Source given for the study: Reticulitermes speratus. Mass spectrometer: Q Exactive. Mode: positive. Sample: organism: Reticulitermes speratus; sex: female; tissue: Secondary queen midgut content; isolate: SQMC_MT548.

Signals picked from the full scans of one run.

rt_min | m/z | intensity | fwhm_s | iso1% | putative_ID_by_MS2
35.07 | 532.4728 | 4.1e5 | 10 | 31 |
35.07 | 511.3280 | 2.2e5 | 26 | 63 |
35.07 | 537.4285 | 1.6e5 | 12 | - |
35.07 | 792.5650 | 1.4e5 | 27 | - |
35.07 | 514.4383 | 1.4e5 | 8 | - |
35.10 | 673.5651 | 7.0e5 | 28 | 41 |
35.10 | 748.5853 | 6.4e5 | 17 | 48 | PC 33:0, C41H82NO8P [M+H]+
35.10 | 812.5443 | 2.7e5 | 21 | - |
35.10 | 562.5197 | 1.3e5 | 8 | 30 |
35.17 | 790.5596 | 9.4e5 | 40 | 47 | C42H80NO10P [M+H]+
35.17 | 582.5096 | 3.6e5 | 13 | - |
35.17 | 811.6032 | 2.6e5 | 15 | - |
35.25 | 718.5389 | 4.9e6 | 13 | 43 | PE 34:1, C39H76NO8P [M+H]+
35.25 | 740.5210 | 9.3e5 | 13 | 44 |
35.25 | 756.4947 | 7.2e5 | 13 | 40 | C39H76KNO8P+
35.25 | 778.4780 | 1.9e5 | 13 | 44 |
35.25 | 762.5023 | 1.6e5 | 13 | 52 |
35.32 | 745.6206 | 2.6e5 | 34 | 46 | SM 37:1;O2, C42H85N2O6P [M+H]+
35.32 | 728.5591 | 1.4e5 | 10 | 41 |
35.35 | 774.6016 | 5.4e6 | 19 | 49 |
35.35 | 796.5837 | 3.0e5 | 17 | - |
35.35 | 733.6219 | 1.4e5 | 24 | - | SM 36:0;O2, C41H85N2O6P [M+H]+
35.41 | 587.4707 | 2.3e6 | 13 | 32 |
35.41 | 625.4266 | 7.2e5 | 11 | 34 |
35.41 | 609.4528 | 3.1e5 | 11 | 41 |
35.45 | 812.6173 | 4.2e5 | 15 | 46 | PC 38:3, C46H86NO8P [M+H]+
35.45 | 603.4392 | 3.2e5 | 14 | 36 |
35.45 | 726.4626 | 1.5e5 | 14 | - |
35.45 | 758.5687 | 1.3e5 | 14 | 49 |
35.45 | 851.4903 | 1.3e5 | 17 | - |
35.50 | 680.4809 | 2.1e7 | 9 | 49 |
35.50 | 663.4543 | 1.8e7 | 9 | 44 |
35.50 | 701.4101 | 5.6e6 | 14 | 47 |
35.50 | 685.4359 | 1.7e6 | 11 | 31 |
35.50 | 723.5120 | 1.1e6 | 9 | 43 |
35.50 | 708.5125 | 9.7e5 | 11 | 61 |
35.50 | 603.5356 | 8.7e5 | 12 | 38 | C39H72O5 [M+H-H2O]+
35.50 | 804.4927 | 7.8e5 | 19 | 46 |
35.50 | 820.4653 | 3.8e5 | 15 | 42 |
35.50 | 866.4625 | 3.0e5 | 15 | 41 |
35.50 | 758.6253 | 2.9e5 | 14 | - |
35.50 | 694.4967 | 2.6e5 | 9 | 35 |
35.50 | 452.2029 | 1.9e5 | 2285 | 29 | C21H30N3O8+
35.50 | 603.5112 | 1.8e5 | 12 | - |
35.50 | 1154.7833 | 1.6e5 | 9 | - |
35.50 | 857.5238 | 1.5e5 | 15 | 60 |
35.50 | 583.5126 | 1.5e5 | 15 | - |
35.50 | 608.3860 | 1.3e5 | 64 | - |
35.54 | 744.5549 | 6.1e7 | 14 | 46 |
35.54 | 782.5104 | 8.3e6 | 14 | 43 |
35.54 | 766.5363 | 7.5e6 | 14 | 46 |
35.54 | 1488.1036 | 1.1e6 | 9 | 89 |
35.54 | 828.5085 | 7.2e5 | 15 | 51 |
35.54 | 844.4797 | 5.5e5 | 14 | 36 |
35.54 | 473.1322 | 5.0e5 | 21 | 25 |
35.54 | 1510.0833 | 4.7e5 | 9 | 120 |
35.54 | 445.2883 | 4.5e5 | 23 | - |
35.54 | 843.4753 | 4.1e5 | 14 | - |
35.54 | 763.5269 | 3.6e5 | 12 | 123 |
35.54 | 800.4744 | 3.6e5 | 14 | 31 |
35.54 | 552.5352 | 3.5e5 | 18 | 33 | C35H69NO3 [M+H]+
35.54 | 1526.0539 | 3.2e5 | 9 | 88 |
35.54 | 435.1763 | 2.9e5 | 66 | - |
35.54 | 590.4919 | 2.1e5 | 15 | 30 |
35.54 | 1135.3057 | 1.6e5 | 9 | 151 |
35.54 | 317.1496 | 1.6e5 | 45 | - |
35.54 | 882.4385 | 1.6e5 | 11 | - |
35.54 | 903.5282 | 1.4e5 | 15 | - |
35.57 | 788.5176 | 6.5e5 | 15 | 50 |
35.57 | 540.5354 | 2.5e5 | 15 | - |
35.57 | 850.4890 | 2.3e5 | 19 | - |
35.61 | 457.1583 | 3.0e5 | 332 | - |
35.61 | 573.9002 | 1.5e5 | 21 | - |
35.64 | 537.5356 | 4.3e5 | 14 | 46 |
35.67 | 582.5460 | 6.2e5 | 17 | 39 | C36H72NO4+
35.67 | 608.5254 | 3.4e5 | 22 | 38 |
35.67 | 620.5022 | 3.3e5 | 17 | 38 |
35.67 | 629.4549 | 2.8e5 | 19 | 50 |
35.67 | 769.5576 | 2.2e5 | 10 | - |
35.67 | 564.5351 | 1.5e5 | 17 | 56 | Cer 36:2;O2, C36H69NO3 [M+H]+
35.71 | 604.5272 | 2.5e5 | 13 | 38 |
35.75 | 529.4615 | 1.6e5 | 11 | 28 |
35.78 | 567.4177 | 1.9e5 | 13 | 40 |
35.78 | 851.6018 | 1.6e5 | 13 | 56 |
35.78 | 868.6288 | 1.5e5 | 11 | 53 |
35.82 | 757.6224 | 7.7e5 | 15 | 48 | SM 38:2;O2, C43H85N2O6P [M+H]+
35.82 | 658.5410 | 1.8e5 | 13 | 39 | C41H72NO5+
35.82 | 679.4702 | 1.5e5 | 13 | - |
35.86 | 532.4399 | 6.4e5 | 11 | 32 |
35.86 | 553.3693 | 2.1e5 | 11 | 31 |
35.86 | 754.5363 | 2.0e5 | 15 | 42 |
35.86 | 770.5106 | 1.6e5 | 13 | 39 |
35.89 | 732.5547 | 1.0e6 | 13 | 41 |
35.92 | 596.5255 | 1.4e5 | 14 | 45 |
36.02 | 620.5019 | 3.9e5 | 10 | 45 |
36.02 | 564.5350 | 2.3e5 | 12 | 46 |
36.02 | 702.5430 | 1.5e5 | 14 | 59 | C39H77NO7P+
36.02 | 800.6171 | 1.3e5 | 39 | - | C45H86NO8P [M+H]+
36.05 | 684.2036 | 2.4e6 | 10 | 64 |
36.05 | 582.5460 | 9.4e5 | 10 | 34 |
36.05 | 604.5278 | 3.7e5 | 10 | 36 |
36.09 | 634.5410 | 1.6e6 | 12 | 42 |
36.09 | 655.4703 | 1.2e6 | 12 | 46 |
36.09 | 639.4963 | 4.4e5 | 12 | 37 |
36.29 | 732.5545 | 7.5e5 | 12 | 45 | PE 35:1, C40H78NO8P [M+H]+
36.29 | 754.5364 | 1.6e5 | 14 | 54 |
36.35 | 546.5248 | 5.2e5 | 22 | 35 | C36H68NO2+
36.35 | 602.4914 | 2.0e5 | 22 | 38 |
36.35 | 702.5433 | 1.6e5 | 14 | 49 |
36.35 | 586.5168 | 1.5e5 | 10 | 42 |
36.45 | 584.5253 | 5.7e5 | 11 | - |
36.45 | 606.4581 | 1.9e5 | 14 | - |
36.48 | 796.6221 | 1.7e5 | 17 | 50 |
36.51 | 528.4990 | 1.4e5 | 11 | 34 |
36.54 | 762.6014 | 1.1e6 | 20 | 43 | PC 34:0, C42H84NO8P [M+H]+
36.54 | 579.4387 | 1.3e5 | 14 | 39 |
36.61 | 759.6381 | 3.9e5 | 18 | 47 | SM 38:1;O2, C43H87N2O6P [M+H]+
36.61 | 728.5597 | 2.7e5 | 10 | - |
36.64 | 566.5510 | 5.3e5 | 16 | 40 | Cer 36:1;O2, C36H71NO3 [M+H]+
36.64 | 604.5076 | 2.0e5 | 14 | - |
36.64 | 588.5328 | 1.9e5 | 16 | - |
36.72 | 772.6224 | 8.1e5 | 16 | 52 | PC O-36:2, C44H86NO7P [M+H]+
36.72 | 752.5596 | 4.3e5 | 12 | 45 |
36.72 | 612.4752 | 3.5e5 | 12 | - |
36.72 | 613.4803 | 3.1e5 | 12 | 41 |
36.72 | 596.5617 | 1.8e5 | 16 | 36 |
36.75 | 630.5096 | 7.3e5 | 12 | 53 |
36.75 | 651.4386 | 6.1e5 | 12 | 43 |
36.75 | 635.4649 | 1.7e5 | 10 | - |
36.78 | 584.5254 | 2.2e6 | 12 | 39 | DG 32:1, C35H66O5 [M+NH4]+
36.78 | 605.4547 | 1.8e6 | 12 | 41 |
36.78 | 810.5991 | 1.6e6 | 12 | 47 | C44H86NNaO8P+
36.78 | 589.4805 | 7.8e5 | 12 | 38 |
36.78 | 788.6937 | 2.2e5 | 12 | - |
36.78 | 878.5868 | 1.9e5 | 12 | 57 |
36.78 | 894.5613 | 1.7e5 | 12 | 60 |
36.78 | 872.5722 | 1.4e5 | 12 | 44 |
36.81 | 788.6174 | 3.4e7 | 12 | 48 | PC 36:1, C44H86NO8P [M+H]+
36.81 | 826.5731 | 1.4e6 | 15 | 51 | C44H86KNO8P+
36.81 | 624.2365 | 3.4e5 | 10 | - |
36.81 | 625.2374 | 2.4e5 | 8 | 57 |
36.81 | 910.5264 | 1.6e5 | 10 | 62 |
36.81 | 947.5920 | 1.3e5 | 12 | 53 |
36.92 | 728.5597 | 5.5e6 | 13 | 46 | C41H79NO7P+
36.92 | 750.5415 | 1.1e6 | 13 | 48 |
36.92 | 766.5153 | 9.0e5 | 13 | 44 | C41H78KNO7P+
36.92 | 788.4991 | 2.0e5 | 11 | 45 |
36.92 | 772.5233 | 1.3e5 | 13 | 57 |
36.96 | 768.5524 | 2.1e5 | 13 | 48 |
36.96 | 784.5263 | 1.6e5 | 11 | - |
37.00 | 754.5754 | 6.4e5 | 13 | 46 |
37.00 | 567.5544 | 3.3e5 | 23 | - |
37.06 | 573.9003 | 1.4e5 | 12 | 20 |
37.09 | 776.6168 | 3.7e5 | 16 | 51 | PC 35:0, C43H86NO8P [M+H]+
37.09 | 701.5966 | 2.4e5 | 21 | 53 |
37.09 | 634.5407 | 1.6e5 | 12 | 38 |
37.15 | 730.5754 | 2.4e6 | 12 | 44 |
37.15 | 566.5511 | 8.6e5 | 23 | - | C36H71NO3 [M+H]+
37.15 | 752.5568 | 4.9e5 | 11 | 43 |
37.15 | 604.5070 | 3.8e5 | 23 | 35 |
37.15 | 588.5328 | 2.5e5 | 23 | 52 |
37.15 | 736.6091 | 2.0e5 | 35 | 46 |
37.15 | 548.5404 | 1.4e5 | 21 | 53 |
37.23 | 868.4782 | 1.4e5 | 10 | 37 |
37.23 | 846.4946 | 1.3e5 | 8 | 46 |
37.27 | 746.5704 | 1.5e7 | 13 | 43 |
37.27 | 768.5528 | 2.5e6 | 13 | 44 |
37.27 | 784.5259 | 1.9e6 | 13 | 46 |
37.27 | 806.5085 | 4.5e5 | 15 | 57 |
37.27 | 552.5144 | 2.9e5 | 10 | 50 | C38H66NO+
37.27 | 830.5233 | 2.1e5 | 13 | 45 |
37.27 | 605.5510 | 1.8e5 | 13 | 49 |
37.27 | 822.4813 | 1.5e5 | 15 | 52 |
37.27 | 852.5054 | 1.3e5 | 13 | 42 |
37.30 | 610.5410 | 3.1e6 | 17 | 45 |
37.30 | 631.4703 | 2.6e6 | 15 | 42 |
37.30 | 660.5567 | 1.3e6 | 12 | 48 |
37.30 | 681.4859 | 1.1e6 | 12 | 41 |
37.30 | 790.5324 | 3.3e5 | 12 | 43 |
37.30 | 665.5119 | 3.0e5 | 12 | 46 |
37.30 | 265.1953 | 1.3e5 | 830 | - |
37.34 | 615.4962 | 8.5e5 | 24 | 42 |
37.34 | 802.6325 | 3.5e5 | 18 | 56 | PC 37:1, C45H88NO8P [M+H]+
37.34 | 772.5864 | 1.9e5 | 18 | 39 |
37.34 | 665.4539 | 1.4e5 | 10 | 39 |
37.37 | 814.6329 | 2.8e5 | 18 | 52 | PC 38:2, C46H88NO8P [M+H]+
37.40 | 619.4703 | 6.8e5 | 14 | 42 |
37.43 | 598.5410 | 8.8e5 | 16 | 46 | DG 33:1, C36H68O5 [M+NH4]+
37.43 | 603.4964 | 3.3e5 | 14 | - |
37.53 | 339.2891 | 3.3e5 | 12 | 22 | C21H39O3+
37.53 | 676.5510 | 1.3e5 | 8 | 35 |
37.57 | 636.5570 | 2.1e7 | 12 | 44 | DG 36:3, C39H70O5 [M+NH4]+
37.57 | 657.4859 | 1.1e7 | 12 | 44 |
37.57 | 641.5117 | 4.6e6 | 12 | 44 | C39H70O5 [M+Na]+
37.57 | 664.5880 | 3.8e5 | 12 | 49 |
37.57 | 337.2735 | 2.6e5 | 12 | 28 | C21H37O3+
37.57 | 619.5293 | 2.5e5 | 12 | 36 |
37.57 | 662.5720 | 2.3e5 | 12 | 57 |
37.57 | 725.4737 | 1.6e5 | 12 | 51 |
37.57 | 703.4821 | 1.5e5 | 12 | 48 |
37.60 | 601.5193 | 3.9e5 | 13 | 44 | C39H69O4+
37.60 | 683.5019 | 1.3e5 | 13 | 49 |
37.66 | 758.2225 | 1.4e6 | 10 | 66 |
37.69 | 568.5661 | 1.3e5 | 14 | 55 |
37.76 | 610.5771 | 2.2e5 | 16 | 43 | C38H75NO4 [M+H]+
37.79 | 565.5670 | 1.0e6 | 12 | 42 |
37.79 | 760.5860 | 4.5e5 | 14 | 48 |
37.79 | 580.5667 | 1.3e5 | 26 | 43 |
37.82 | 772.5861 | 3.0e5 | 10 | 44 |
37.90 | 574.5560 | 1.4e5 | 11 | 39 |
37.95 | 624.5566 | 4.8e5 | 17 | 41 | DG 35:2, C38H70O5 [M+NH4]+
37.95 | 629.5119 | 1.6e5 | 17 | - |
37.98 | 645.4859 | 3.8e5 | 15 | 42 |
38.04 | 774.6377 | 4.5e5 | 16 | 52 | PC O-36:1, C44H88NO7P [M+H]+
38.04 | 610.5772 | 2.6e5 | 14 | 39 | C38H75NO4 [M+H]+
38.11 | 552.5144 | 5.5e5 | 10 | 42 | C38H66NO+
38.18 | 574.5561 | 4.5e5 | 10 | 34 |
38.18 | 630.5214 | 1.6e5 | 14 | 32 |
38.18 | 760.5863 | 1.5e5 | 12 | 52 | C42H83NO8P+
38.24 | 730.5754 | 2.7e6 | 10 | 44 |
38.24 | 752.5569 | 5.8e5 | 10 | 41 |
38.24 | 768.5309 | 4.2e5 | 10 | 43 |
38.24 | 626.5360 | 3.1e5 | 12 | 43 |
38.24 | 662.5725 | 2.2e5 | 14 | 50 |
38.24 | 683.5013 | 1.7e5 | 10 | 45 |
38.24 | 790.5127 | 1.6e5 | 10 | 36 |
38.24 | 898.7291 | 1.5e5 | 10 | 56 |
38.24 | 647.4648 | 1.3e5 | 10 | 38 |
38.24 | 774.5385 | 1.3e5 | 10 | 38 |
38.31 | 624.5566 | 3.8e5 | 12 | 43 | DG 35:2, C38H70O5 [M+NH4]+
38.31 | 645.4858 | 2.9e5 | 12 | 46 |
38.35 | 738.6250 | 8.2e5 | 26 | 45 |
38.35 | 743.5802 | 1.3e5 | 26 | - |
38.38 | 759.5539 | 3.6e5 | 30 | 42 |
38.41 | 612.5566 | 2.2e6 | 12 | 42 | DG 34:1, C37H70O5 [M+NH4]+
38.41 | 633.4858 | 1.7e6 | 12 | 42 |
38.41 | 617.5118 | 8.1e5 | 12 | 40 |
38.44 | 698.2555 | 3.9e5 | 10 | 69 |
38.48 | 732.5909 | 8.3e5 | 12 | 44 |
38.51 | 607.4703 | 2.6e5 | 12 | 33 |
38.51 | 754.5722 | 1.8e5 | 10 | 35 |
38.54 | 764.6406 | 4.6e5 | 25 | 54 |
38.54 | 586.5410 | 2.4e5 | 12 | 44 | DG 32:0, C35H68O5 [M+NH4]+
38.61 | 785.5697 | 2.3e5 | 23 | 46 |
38.64 | 690.5671 | 1.7e5 | 11 | 55 |
38.64 | 702.5670 | 1.4e5 | 11 | 49 |
38.67 | 816.6482 | 4.5e5 | 15 | 56 | PC 38:1, C46H90NO8P [M+H]+
38.67 | 594.5825 | 3.2e5 | 14 | 40 |
38.67 | 246.1013 | 1.7e5 | 1195 | - |
38.70 | 617.5118 | 3.1e6 | 10 | 40 |
38.70 | 313.2731 | 2.5e5 | 10 | 18 |
38.73 | 612.5567 | 9.6e6 | 12 | 41 | DG 34:1, C37H70O5 [M+NH4]+
38.73 | 633.4859 | 6.3e6 | 12 | 40 |
38.73 | 652.5515 | 5.4e5 | 13 | 45 |
38.73 | 577.5186 | 5.0e5 | 13 | 40 | C37H69O4+
38.73 | 756.5909 | 2.9e5 | 10 | 59 |
38.73 | 673.4807 | 2.2e5 | 12 | 38 |
38.73 | 640.5866 | 1.4e5 | 8 | - |
38.83 | 773.5690 | 1.5e5 | 18 | 47 |
38.83 | 736.6087 | 1.3e5 | 20 | 39 |
38.86 | 640.5526 | 1.7e5 | 8 | 49 |
38.90 | 699.4962 | 5.2e5 | 10 | 58 |
38.90 | 752.6404 | 4.5e5 | 18 | 41 |
38.90 | 638.6284 | 3.1e5 | 10 | - |
38.90 | 638.5283 | 2.6e5 | 12 | - |
38.90 | 711.5155 | 2.6e5 | 12 | 73 |
38.93 | 638.5727 | 5.4e7 | 12 | 44 |
38.93 | 659.5016 | 1.9e7 | 12 | 44 |
38.93 | 643.5272 | 9.1e6 | 12 | 42 |
38.93 | 678.5671 | 2.5e6 | 10 | 45 | C41H76NO6+
38.93 | 339.2891 | 2.1e6 | 10 | 25 |
38.93 | 603.5344 | 2.0e6 | 10 | 43 | C39H72O5 [M+H-H2O]+
38.93 | 594.5826 | 7.2e5 | 10 | 42 |
38.93 | 666.6035 | 6.2e5 | 12 | 50 |
38.93 | 621.5452 | 5.0e5 | 12 | 55 | C39H73O5+
38.93 | 727.4892 | 4.3e5 | 12 | 38 |
38.93 | 705.4974 | 4.1e5 | 10 | 43 |
38.93 | 1264.0689 | 2.8e5 | 8 | 111 |
38.93 | 743.4626 | 2.2e5 | 10 | - |
38.93 | 734.5150 | 2.1e5 | 10 | 40 |
38.93 | 773.4853 | 1.7e5 | 10 | 39 |
38.93 | 1280.0404 | 1.6e5 | 8 | 81 |
38.93 | 652.5875 | 1.5e5 | 12 | 43 |
38.93 | 703.5095 | 1.5e5 | 12 | 44 |
38.93 | 720.4621 | 1.4e5 | 12 | - |
38.93 | 632.5390 | 1.4e5 | 14 | - |
38.93 | 789.4591 | 1.3e5 | 14 | - |
38.93 | 717.4604 | 1.3e5 | 12 | 45 |
38.93 | 744.4801 | 1.3e5 | 12 | 41 |
38.93 | 822.6821 | 1.3e5 | 24 | 60 |
38.96 | 758.6065 | 1.4e6 | 10 | 49 |
38.96 | 662.5719 | 1.2e6 | 10 | 49 |
38.96 | 790.6563 | 1.1e6 | 18 | 49 |
38.96 | 796.5606 | 1.6e5 | 10 | 38 |
39.00 | 683.5005 | 5.5e5 | 12 | 57 |
39.00 | 811.5853 | 3.5e5 | 20 | 54 |
39.00 | 780.5885 | 2.9e5 | 10 | - |
39.00 | 667.5275 | 2.3e5 | 12 | 49 |
39.00 | 795.6115 | 1.4e5 | 18 | 41 |
39.04 | 832.2413 | 6.4e5 | 10 | 77 |
39.04 | 774.6020 | 4.1e5 | 10 | 44 | C43H85NO8P+
39.04 | 782.6507 | 2.1e5 | 10 | 49 |
39.20 | 808.6668 | 2.9e5 | 10 | 48 |
39.23 | 664.5880 | 1.6e5 | 13 | 45 | C41H78NO5+
39.26 | 626.5724 | 1.7e6 | 11 | 46 | DG 35:1, C38H72O5 [M+NH4]+
39.26 | 647.5015 | 1.2e6 | 11 | 39 |
39.26 | 631.5277 | 5.6e5 | 11 | 37 |
39.32 | 764.6406 | 1.8e5 | 27 | - |
39.62 | 626.5723 | 6.0e5 | 12 | 39 | DG 35:1, C38H72O5 [M+NH4]+
39.62 | 647.5016 | 4.1e5 | 12 | 41 |
39.62 | 631.5279 | 2.1e5 | 12 | 38 |
39.65 | 593.5983 | 5.4e5 | 13 | 43 |
39.65 | 778.6561 | 1.6e5 | 42 | - |
39.68 | 896.7137 | 2.7e5 | 11 | 63 |
39.71 | 652.5881 | 1.4e5 | 26 | 48 |
39.84 | 772.2747 | 5.1e5 | 10 | 71 |
39.84 | 664.5880 | 1.3e5 | 19 | 48 |
39.87 | 740.6408 | 1.5e5 | 29 | 39 |
39.90 | 798.6822 | 2.1e5 | 29 | 44 |
39.94 | 588.5026 | 1.2e7 | 10 | 40 |
39.94 | 609.4316 | 3.4e6 | 12 | 34 |
39.94 | 593.4576 | 1.9e6 | 10 | 37 |
39.94 | 571.4754 | 1.7e6 | 10 | 36 |
39.94 | 616.5334 | 2.6e5 | 10 | 45 |
39.94 | 591.5024 | 1.5e5 | 12 | 28 |
39.97 | 766.6563 | 2.0e6 | 20 | 54 |
39.97 | 824.6982 | 3.6e5 | 26 | 56 |
39.97 | 666.5672 | 2.9e5 | 22 | 50 |
39.97 | 826.7124 | 1.8e5 | 22 | 54 |
40.00 | 787.5855 | 7.5e5 | 25 | 55 |
40.00 | 771.6114 | 3.2e5 | 22 | 44 |
40.03 | 654.5673 | 9.4e5 | 12 | 43 | C39H72O6 [M+NH4]+
40.03 | 675.4964 | 3.1e5 | 12 | 51 |
40.03 | 620.5769 | 2.2e5 | 10 | 58 |
40.03 | 845.6275 | 1.8e5 | 31 | 63 |
40.03 | 687.4963 | 1.3e5 | 20 | 52 |
40.10 | 813.6011 | 1.4e6 | 20 | 53 |
40.10 | 852.7297 | 2.9e5 | 20 | 56 |
40.10 | 873.6589 | 2.0e5 | 20 | 57 |
40.17 | 792.6721 | 3.5e6 | 22 | 53 | C48H90NO7+
40.17 | 797.6270 | 5.2e5 | 22 | 54 |
40.17 | 906.2606 | 5.0e5 | 12 | 89 |
40.17 | 760.6221 | 4.0e5 | 12 | 46 | C43H87NO7P+
40.17 | 641.5914 | 2.4e5 | 12 | 21 |
40.20 | 680.5830 | 3.2e6 | 12 | 45 |
40.20 | 701.5122 | 1.2e6 | 10 | 45 |
40.20 | 685.5383 | 3.4e5 | 12 | 51 |
40.26 | 614.5721 | 2.1e5 | 9 | 44 | DG 34:0, C37H72O5 [M+NH4]+
40.30 | 635.5015 | 1.6e5 | 12 | 46 |
40.45 | 640.5882 | 9.7e6 | 12 | 42 |
40.45 | 661.5173 | 5.4e6 | 12 | 45 |
40.45 | 645.5431 | 2.7e6 | 12 | 43 |
40.45 | 605.5497 | 4.5e5 | 12 | 42 | C39H74O5 [M+H-H2O]+
40.45 | 780.6718 | 3.5e5 | 17 | 48 |
40.45 | 341.3046 | 2.4e5 | 12 | 19 |
40.45 | 339.2891 | 2.0e5 | 12 | 26 | C21H39O3+
40.45 | 623.5596 | 1.3e5 | 9 | 34 |
40.48 | 666.6037 | 1.6e5 | 13 | 56 | DG 38:2, C41H76O5 [M+NH4]+
40.48 | 801.6011 | 1.4e5 | 19 | 58 |
40.52 | 643.5066 | 6.2e5 | 10 | 43 |
40.52 | 622.5773 | 5.4e5 | 12 | 38 |
40.55 | 668.5834 | 1.5e5 | 11 | 49 |
40.74 | 624.5930 | 1.2e6 | 10 | 43 |
40.77 | 645.5223 | 8.1e5 | 10 | 43 |
40.77 | 607.5665 | 3.9e5 | 10 | 36 |
40.77 | 629.5483 | 3.9e5 | 10 | 44 |
40.88 | 666.6037 | 2.8e5 | 11 | 44 |
40.88 | 687.5330 | 2.0e5 | 11 | 42 |
40.88 | 675.5329 | 1.4e5 | 13 | 50 |
40.91 | 654.6036 | 1.9e5 | 13 | 45 | DG 37:1, C40H76O5 [M+NH4]+
40.95 | 620.5770 | 3.5e5 | 11 | 44 |
40.95 | 620.4746 | 1.4e5 | 10 | 39 |
40.98 | 846.2935 | 4.1e5 | 10 | - |
40.98 | 847.2943 | 3.6e5 | 10 | - |
40.98 | 848.2922 | 3.1e5 | 10 | 48 |
41.07 | 896.7141 | 2.3e5 | 13 | 70 |
41.13 | 981.2804 | 3.4e5 | 9 | 86 |
41.13 | 980.2800 | 3.3e5 | 9 | - |
41.40 | 794.6876 | 4.8e5 | 22 | 51 |
41.40 | 815.6166 | 2.2e5 | 21 | 44 |
41.65 | 682.5987 | 1.8e5 | 9 | 35 |
41.90 | 626.6085 | 1.6e5 | 9 | 38 |
41.99 | 920.3126 | 3.2e5 | 9 | 86 |
41.99 | 668.6192 | 2.0e5 | 9 | 46 | C41H78O5 [M+NH4]+
41.99 | 689.5481 | 1.3e5 | 9 | 50 |
42.05 | 1054.2990 | 2.1e5 | 8 | 89 |
42.30 | 652.6243 | 2.8e5 | 10 | 53 |
42.30 | 673.5535 | 1.9e5 | 9 | 54 |
42.30 | 688.6396 | 1.5e5 | 9 | 45 |
42.56 | 760.6457 | 1.3e5 | 11 | 64 |
42.79 | 806.6875 | 1.5e5 | 23 | 50 |
42.88 | 995.3331 | 1.9e5 | 9 | 75 |
42.88 | 994.3319 | 1.8e5 | 9 | - |
42.98 | 812.6771 | 1.9e5 | 10 | 52 |
43.28 | 609.5245 | 2.9e5 | 19 | 44 |
43.31 | 647.4805 | 1.7e5 | 18 | 53 |
43.31 | 631.5065 | 1.6e5 | 18 | 40 |
43.42 | 774.6612 | 1.9e5 | 10 | 54 |
43.51 | 800.6772 | 2.5e5 | 10 | 53 |
43.65 | 750.6613 | 3.8e5 | 10 | 54 | TG 43:2, C46H84O6 [M+NH4]+
